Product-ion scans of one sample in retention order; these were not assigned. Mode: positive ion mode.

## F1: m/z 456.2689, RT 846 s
121.065	110
147.078	60
166.104	54
177.112	50
188.100	149
261.119	50
271.154	58
278.216	60
304.196	101
314.168	58
345.320	52
346.781	54
375.199	60
389.224	62
389.714	85
435.240	64
443.248	50
445.779	95
447.243	52
453.784	105
454.223	83
456.271	999

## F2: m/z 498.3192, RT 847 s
89.060	62
133.087	57
150.076	21
177.107	25
210.137	21
226.949	40
239.146	26
261.127	21
293.068	21
324.239	21
431.270	23
486.828	24
487.330	32
489.302	34
489.805	35
490.302	33
494.324	29
495.241	23
495.319	999
496.318	192

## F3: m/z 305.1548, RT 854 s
138.895	16
179.087	17
231.087	22
238.947	11
247.100	25
300.953	11
303.137	93
305.156	999

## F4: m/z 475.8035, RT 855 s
89.060	214
121.063	410
133.086	446
144.076	196
177.110	375
177.130	279
210.136	285
226.123	208
226.949	226
232.127	274
233.194	196
243.121	214
318.981	250
361.237	214
411.232	500
411.728	523
439.259	250
459.278	999
464.815	268
467.291	541
467.794	612
473.323	345

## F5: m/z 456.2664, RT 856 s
113.131	68
131.069	39
133.086	64
166.092	38
171.046	58
175.107	55
210.113	57
226.133	44
232.126	50
233.188	50
258.959	42
282.184	68
349.194	41
389.200	67
389.723	73
407.201	64
409.240	47
445.267	45
446.275	45
452.241	60
453.278	55
456.268	999

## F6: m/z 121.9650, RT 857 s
121.965	999
122.064	91

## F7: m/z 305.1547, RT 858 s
155.950	28
185.980	27
212.229	20
213.235	14
303.139	61
305.155	999

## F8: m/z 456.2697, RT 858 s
89.060	74
121.055	92
141.048	71
166.090	69
185.887	59
188.113	89
233.180	84
246.109	76
254.953	61
265.171	64
271.152	138
278.229	71
282.178	76
304.190	64
305.147	74
326.229	97
348.227	87
389.229	145
437.256	74
445.281	150
453.981	61
456.267	999

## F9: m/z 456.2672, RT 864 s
89.061	120
133.078	45
166.087	134
188.109	56
203.944	41
232.127	48
241.198	35
248.134	53
255.058	38
277.210	75
288.084	49
298.167	53
304.196	49
318.979	37
389.715	54
417.040	51
441.711	75
445.281	172
453.219	37
453.791	75
454.297	45
456.268	999

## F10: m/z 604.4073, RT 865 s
89.059	164
125.097	123
133.086	242
163.114	115
165.092	143
184.889	160
204.997	123
207.089	131
217.075	115
271.150	123
298.166	119
298.970	151
327.387	135
522.311	115
537.333	266
544.456	119
593.828	119
593.862	115
596.884	176
601.348	192
602.343	127
604.406	999

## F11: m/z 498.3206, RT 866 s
89.058	22
90.978	23
133.084	36
158.961	60
166.090	49
210.114	39
221.135	24
226.950	131
277.222	26
282.690	23
362.932	31
433.239	52
433.740	39
451.232	25
467.295	23
487.328	64
489.303	42
489.813	41
494.319	60
495.319	999
495.833	28
496.319	205

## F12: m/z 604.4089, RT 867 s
89.056	111
122.059	65
144.076	193
147.079	98
155.069	71
166.089	84
218.119	87
233.189	117
236.984	68
277.218	71
299.042	95
331.160	65
397.252	65
466.960	68
495.246	76
495.289	109
500.811	76
537.334	168
560.359	76
588.374	68
601.354	87
604.406	999

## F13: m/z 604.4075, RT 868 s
133.083	500
147.064	159
158.964	168
221.140	224
226.116	116
232.123	142
254.144	134
277.220	146
315.185	142
317.702	121
344.236	138
491.271	198
497.366	125
500.293	121
522.803	129
537.337	534
538.345	177
587.371	168
591.377	142
601.332	344
601.432	155
604.415	999

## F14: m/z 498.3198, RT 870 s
89.060	66
122.069	26
133.089	72
158.961	32
226.952	189
233.189	58
254.145	26
277.218	67
278.219	28
294.933	45
348.205	26
422.755	35
431.269	32
433.239	60
489.299	67
489.803	47
494.316	41
495.320	999
495.788	33
496.240	44
496.322	323
498.325	53

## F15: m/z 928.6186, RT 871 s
89.060	46
121.067	85
133.087	144
175.096	61
177.115	82
226.948	67
233.189	139
277.215	81
302.865	32
303.249	32
311.298	32
329.238	52
669.420	38
741.141	32
757.473	63
759.495	39
801.494	59
849.282	36
861.468	39
912.613	40
924.544	32
928.621	999

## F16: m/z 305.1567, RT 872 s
90.977	25
92.058	16
212.227	17
265.121	16
303.100	12
303.138	65
305.157	999

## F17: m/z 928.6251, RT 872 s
87.044	55
89.055	47
121.066	64
133.084	139
165.092	56
177.111	54
191.102	47
219.117	41
226.951	65
233.187	204
253.063	44
264.123	41
277.217	83
278.224	50
463.245	41
713.465	45
861.478	77
865.531	55
911.519	41
911.589	93
912.611	55
928.621	999

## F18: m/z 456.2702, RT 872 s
80.948	66
122.066	48
127.032	47
133.084	66
155.073	66
158.967	57
177.117	68
188.106	64
233.186	82
277.208	44
326.207	57
326.716	58
329.160	46
330.109	47
363.173	58
389.215	102
389.713	91
408.206	62
445.276	52
453.214	62
453.800	87
456.268	999

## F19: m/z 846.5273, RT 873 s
89.060	40
171.065	58
215.090	26
216.921	32
226.947	44
246.105	43
260.125	23
311.290	29
375.197	40
419.238	30
507.281	30
523.274	31
611.330	23
713.430	66
773.450	29
775.456	23
842.566	112
843.527	32
843.579	95
844.537	26
844.590	29
846.525	999

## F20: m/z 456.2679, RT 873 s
144.074	83
166.086	68
199.050	66
210.116	98
232.120	79
247.913	61
254.152	68
277.214	106
282.181	104
283.170	70
305.211	68
326.198	64
348.229	59
389.213	140
407.206	62
435.217	81
445.283	129
446.284	76
446.313	57
452.226	78
454.229	72
456.270	999

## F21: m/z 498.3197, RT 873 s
89.061	56
90.976	132
121.063	71
133.087	127
158.963	112
165.096	49
166.089	44
177.106	60
188.103	54
226.951	506
233.187	69
254.143	65
276.158	41
277.217	87
295.690	68
348.225	47
433.740	90
489.302	76
494.319	92
495.319	999
496.326	245
498.316	81

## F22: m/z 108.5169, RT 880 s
88.008	493
96.007	397
97.009	999
98.011	698
106.014	219

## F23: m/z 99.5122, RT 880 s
79.000	84
87.977	25
88.004	396
88.083	30
97.009	999
98.008	199

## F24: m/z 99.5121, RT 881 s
79.998	62
88.004	340
89.003	281
92.945	60
96.008	43
96.883	26
97.009	999
98.008	161

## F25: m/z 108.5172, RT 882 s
86.005	218
87.004	660
90.948	161
94.012	185
96.009	999
105.025	258
106.014	201

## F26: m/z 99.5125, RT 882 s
87.005	206
88.005	530
90.944	78
92.948	32
92.977	57
97.010	999
97.094	80
98.008	156

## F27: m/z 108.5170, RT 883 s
86.005	118
86.109	109
87.003	999
95.010	224
96.008	952
97.936	103
98.015	80
99.011	62
99.949	94
104.020	88

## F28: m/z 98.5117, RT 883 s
77.999	84
87.004	999
88.003	223
92.950	56
95.954	41
96.008	713
96.122	56
97.009	337

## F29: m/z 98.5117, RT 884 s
78.001	42
83.001	26
87.004	999
88.004	86
90.945	39
93.026	25
96.009	834
97.009	156

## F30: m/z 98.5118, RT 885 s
78.999	49
87.004	999
87.041	42
88.005	61
90.948	52
96.010	641
97.006	43

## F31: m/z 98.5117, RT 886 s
74.937	29
78.002	136
78.997	64
86.008	59
87.004	999
88.004	91
88.024	48
90.949	42
91.993	53
95.011	81
96.008	842
96.089	22
97.010	125

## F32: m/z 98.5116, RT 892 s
78.000	92
82.996	29
86.008	74
87.004	999
90.949	80
95.011	102
96.009	796
97.011	44

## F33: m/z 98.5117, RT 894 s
77.999	44
86.004	41
87.004	999
90.947	56
96.009	874
97.008	53

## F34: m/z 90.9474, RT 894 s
87.005	999
88.007	138
88.023	245
90.947	132

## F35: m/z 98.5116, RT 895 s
78.001	57
86.010	24
87.003	999
88.006	21
90.947	25
95.012	47
96.009	718
97.007	27

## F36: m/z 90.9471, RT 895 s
79.017	90
85.022	49
87.004	999
88.003	154
88.027	157

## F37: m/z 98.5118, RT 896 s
78.000	22
86.005	36
87.004	999
88.005	29
90.948	30
96.009	968

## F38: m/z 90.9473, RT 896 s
74.929	74
78.000	103
87.004	999
88.005	352
88.020	218
89.002	97
90.948	302

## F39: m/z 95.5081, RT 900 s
77.999	98
86.008	173
87.005	999
88.006	219
89.002	95
89.926	108

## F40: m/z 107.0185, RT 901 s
78.000	81
80.062	62
83.928	83
84.017	83
86.010	169
87.006	999
87.999	78
88.954	56
89.005	193
89.965	75
90.951	150
95.015	97
96.011	806
97.013	115
98.017	56
99.014	161
99.952	124
105.018	75

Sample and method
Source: Citrus sinensis
MS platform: maXis 4G
Study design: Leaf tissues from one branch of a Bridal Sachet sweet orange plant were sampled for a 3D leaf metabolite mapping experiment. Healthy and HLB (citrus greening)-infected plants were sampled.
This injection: material: leaf; extract: ethanol (100%)
Title: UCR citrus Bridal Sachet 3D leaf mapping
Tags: citrus, orange, HLB, greening, leaf
Repository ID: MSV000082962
